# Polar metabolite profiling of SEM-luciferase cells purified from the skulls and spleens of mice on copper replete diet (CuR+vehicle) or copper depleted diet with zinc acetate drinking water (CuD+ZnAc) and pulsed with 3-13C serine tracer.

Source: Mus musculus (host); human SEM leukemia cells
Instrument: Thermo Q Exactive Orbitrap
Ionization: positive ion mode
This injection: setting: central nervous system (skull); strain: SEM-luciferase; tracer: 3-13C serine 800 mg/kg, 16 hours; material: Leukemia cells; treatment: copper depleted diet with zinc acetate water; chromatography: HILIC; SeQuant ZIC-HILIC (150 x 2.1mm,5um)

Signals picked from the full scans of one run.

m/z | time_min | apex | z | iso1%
189.195 | 7.97 | 1.7e5 | - | -
680.116 | 7.99 | 1.1e6 | 1 | 39
426.024 | 7.99 | 5.1e5 | - | -
717.082 | 7.99 | 5.1e5 | - | -
286.239 | 7.99 | 3.4e5 | - | -
75.055 | 7.99 | 3.4e5 | - | -
723.158 | 7.99 | 3.0e5 | - | -
285.084 | 7.99 | 2.6e5 | - | -
182.032 | 7.99 | 2.5e5 | - | -
344.212 | 7.99 | 2.3e5 | - | -
431.358 | 7.99 | 2.0e5 | - | -
348.071 | 8.01 | 6.6e5 | - | -
164.066 | 8.01 | 6.0e5 | - | -
406.101 | 8.01 | 4.8e5 | - | -
228.107 | 8.01 | 4.0e5 | - | -
559.124 | 8.01 | 3.6e5 | - | -
315.067 | 8.01 | 2.9e5 | - | -
137.045 | 8.01 | 2.4e5 | - | -
411.043 | 8.01 | 2.1e5 | - | -
152.070 | 8.01 | 2.0e5 | - | -
97.028 | 8.03 | 6.3e5 | - | -
221.000 | 8.03 | 3.6e5 | - | -
212.163 | 8.03 | 2.7e5 | - | -
97.027 | 8.03 | 2.4e5 | - | -
150.026 | 8.03 | 2.3e5 | - | -
255.200 | 8.03 | 1.9e5 | - | -
119.035 | 8.03 | 1.5e5 | - | -
686.065 | 8.05 | 8.0e5 | - | -
620.048 | 8.05 | 6.6e5 | - | -
437.067 | 8.05 | 4.3e5 | - | -
386.007 | 8.05 | 4.0e5 | - | -
810.568 | 8.05 | 3.6e5 | - | -
98.096 | 8.05 | 3.4e5 | - | -
276.186 | 8.05 | 3.3e5 | - | -
435.194 | 8.05 | 2.6e5 | - | -
409.067 | 8.05 | 2.4e5 | - | -
247.088 | 8.05 | 2.3e5 | - | -
214.226 | 8.05 | 1.6e5 | - | -
169.058 | 8.06 | 1.0e6 | - | -
169.985 | 8.06 | 8.3e5 | - | -
480.054 | 8.06 | 4.7e5 | - | -
245.074 | 8.06 | 3.1e5 | - | -
230.040 | 8.06 | 2.4e5 | - | -
118.065 | 8.06 | 1.5e5 | - | -
473.056 | 8.10 | 9.4e5 | - | -
495.079 | 8.10 | 4.1e5 | - | -
132.101 | 8.10 | 4.0e5 | - | -
138.067 | 8.10 | 2.8e5 | - | -
233.108 | 8.10 | 2.2e5 | - | -
465.070 | 8.12 | 1.1e6 | - | -
88.075 | 8.12 | 1.1e6 | - | -
73.789 | 8.12 | 9.4e5 | - | -
137.064 | 8.12 | 9.1e5 | - | -
848.099 | 8.12 | 8.4e5 | 1 | 48
590.079 | 8.12 | 6.9e5 | - | -
542.034 | 8.12 | 5.2e5 | - | -
340.068 | 8.12 | 3.4e5 | - | -
811.082 | 8.12 | 3.4e5 | - | -
170.117 | 8.12 | 3.0e5 | - | -
824.063 | 8.14 | 1.2e6 | - | -
73.790 | 8.14 | 1.2e6 | - | -
832.589 | 8.14 | 1.1e6 | - | -
833.117 | 8.14 | 8.8e5 | - | -
522.087 | 8.14 | 7.5e5 | - | -
351.040 | 8.14 | 7.2e5 | - | -
292.104 | 8.14 | 5.4e5 | - | -
646.974 | 8.14 | 5.1e5 | - | -
771.991 | 8.14 | 3.5e5 | - | -
585.077 | 8.14 | 2.6e5 | - | -
71.938 | 8.14 | 1.6e5 | - | -
667.091 | 8.16 | 8.1e5 | - | -
688.554 | 8.16 | 8.0e5 | 1 | 58
393.058 | 8.16 | 7.8e5 | - | -
768.088 | 8.16 | 7.7e5 | - | -
147.027 | 8.16 | 7.6e5 | - | -
538.987 | 8.16 | 6.7e5 | - | -
944.128 | 8.16 | 6.1e5 | - | -
130.042 | 8.16 | 6.1e5 | - | -
656.055 | 8.16 | 5.4e5 | 2 | 66
626.548 | 8.16 | 4.4e5 | - | -
163.977 | 8.16 | 3.8e5 | - | -
73.901 | 8.16 | 3.5e5 | - | -
593.543 | 8.16 | 3.3e5 | - | -
73.900 | 8.16 | 3.1e5 | - | -
563.539 | 8.16 | 3.0e5 | - | -
172.152 | 8.16 | 2.7e5 | - | -
110.027 | 8.18 | 1.3e6 | - | -
146.980 | 8.18 | 1.1e6 | - | -
802.081 | 8.18 | 1.0e6 | - | -
476.041 | 8.18 | 9.8e5 | - | -
232.077 | 8.18 | 9.4e5 | - | -
369.066 | 8.18 | 9.4e5 | - | -
388.015 | 8.18 | 9.3e5 | - | -
648.029 | 8.18 | 9.0e5 | - | -
397.998 | 8.18 | 8.8e5 | - | -
147.125 | 8.18 | 6.1e5 | - | -
634.559 | 8.18 | 5.5e5 | - | -
677.064 | 8.18 | 5.0e5 | - | -
819.108 | 8.18 | 4.9e5 | - | -
630.042 | 8.18 | 4.6e5 | - | -
896.099 | 8.18 | 4.2e5 | - | -
759.575 | 8.18 | 3.3e5 | - | -
147.063 | 8.18 | 3.3e5 | - | -
117.073 | 8.18 | 3.0e5 | - | -
110.007 | 8.18 | 2.9e5 | - | -
278.077 | 8.18 | 2.9e5 | - | -
105.113 | 8.18 | 2.9e5 | - | -
414.003 | 8.18 | 2.4e5 | - | -
427.043 | 8.20 | 7.8e5 | - | -
268.077 | 8.20 | 7.1e5 | - | -
126.029 | 8.20 | 6.6e5 | - | -
697.067 | 8.20 | 5.2e5 | - | -
531.038 | 8.20 | 4.3e5 | - | -
185.058 | 8.20 | 4.3e5 | - | -
698.068 | 8.20 | 4.2e5 | - | -
638.036 | 8.20 | 4.1e5 | - | -
457.550 | 8.20 | 2.7e5 | - | -
332.547 | 8.22 | 9.3e5 | - | -
147.123 | 8.22 | 7.9e5 | - | -
560.045 | 8.22 | 7.2e5 | - | -
252.028 | 8.22 | 6.1e5 | - | -
316.046 | 8.22 | 5.9e5 | - | -
637.036 | 8.22 | 5.4e5 | - | -
413.984 | 8.22 | 5.3e5 | - | -
249.102 | 8.22 | 4.7e5 | - | -
126.007 | 8.22 | 3.5e5 | - | -
826.060 | 8.22 | 3.3e5 | - | -
275.006 | 8.22 | 2.7e5 | - | -
126.036 | 8.22 | 2.5e5 | - | -
302.042 | 8.22 | 2.5e5 | - | -
190.118 | 8.24 | 1.3e6 | - | -
449.011 | 8.24 | 7.8e5 | - | -
147.029 | 8.24 | 6.9e5 | - | -
521.960 | 8.24 | 6.1e5 | - | -
130.089 | 8.24 | 4.6e5 | - | -
173.091 | 8.24 | 4.6e5 | - | -
80.964 | 8.24 | 3.8e5 | - | -
245.059 | 8.24 | 3.5e5 | - | -
126.040 | 8.24 | 2.6e5 | - | -
126.027 | 8.25 | 1.1e6 | - | -
220.078 | 8.25 | 1.1e6 | - | -
147.084 | 8.25 | 1.1e6 | - | -
399.995 | 8.25 | 2.9e5 | - | -
214.178 | 8.25 | 2.3e5 | - | -
270.046 | 8.27 | 7.8e5 | - | -
149.999 | 8.27 | 4.4e5 | - | -
354.971 | 8.27 | 4.2e5 | - | -
189.030 | 8.27 | 3.4e5 | - | -
438.353 | 8.27 | 2.7e5 | - | -
102.074 | 8.27 | 2.6e5 | - | -
104.102 | 8.29 | 1.1e6 | - | -
261.137 | 8.29 | 1.0e6 | - | -
172.079 | 8.29 | 7.4e5 | - | -
229.114 | 8.29 | 6.9e5 | - | -
130.009 | 8.29 | 4.8e5 | - | -
787.572 | 8.29 | 3.9e5 | - | -
89.107 | 8.29 | 3.3e5 | - | -
324.021 | 8.29 | 2.6e5 | - | -
370.079 | 8.29 | 2.0e5 | - | -
360.133 | 8.31 | 6.6e5 | - | -
106.113 | 8.31 | 3.2e5 | - | -
389.158 | 8.31 | 2.5e5 | - | -
487.063 | 8.31 | 2.4e5 | - | -
129.019 | 8.33 | 1.1e6 | - | -
95.012 | 8.33 | 8.6e5 | - | -
130.058 | 8.33 | 4.2e5 | - | -
413.984 | 8.33 | 3.4e5 | - | -
424.562 | 8.33 | 3.3e5 | - | -
507.032 | 8.33 | 2.7e5 | - | -
242.059 | 8.33 | 2.3e5 | - | -
83.270 | 8.33 | 2.3e5 | - | -
333.055 | 8.35 | 6.9e5 | - | -
486.042 | 8.35 | 4.1e5 | - | -
204.085 | 8.35 | 3.5e5 | - | -
314.020 | 8.35 | 3.3e5 | - | -
723.115 | 8.35 | 3.2e5 | - | -
450.014 | 8.35 | 3.2e5 | - | -
138.054 | 8.35 | 3.0e5 | - | -
131.081 | 8.35 | 2.5e5 | - | -
145.133 | 8.35 | 2.4e5 | - | -
200.164 | 8.35 | 2.3e5 | - | -
248.071 | 8.35 | 2.0e5 | - | -
344.049 | 8.37 | 8.0e5 | - | -
394.057 | 8.37 | 7.3e5 | - | -
191.065 | 8.37 | 7.1e5 | - | -
526.397 | 8.37 | 2.9e5 | - | -
235.630 | 8.37 | 2.7e5 | - | -
137.045 | 8.37 | 2.7e5 | - | -
193.158 | 8.37 | 2.1e5 | - | -
378.064 | 8.39 | 1.4e6 | 1 | 20
323.131 | 8.39 | 9.1e5 | - | -
105.104 | 8.39 | 7.0e5 | - | -
101.016 | 8.39 | 4.1e5 | - | -
301.102 | 8.39 | 4.0e5 | - | -
218.063 | 8.39 | 3.5e5 | - | -
354.320 | 8.39 | 2.5e5 | - | -
159.112 | 8.39 | 2.4e5 | - | -
289.002 | 8.39 | 2.3e5 | - | -
377.147 | 8.39 | 2.0e5 | - | -
192.049 | 8.41 | 1.3e6 | - | -
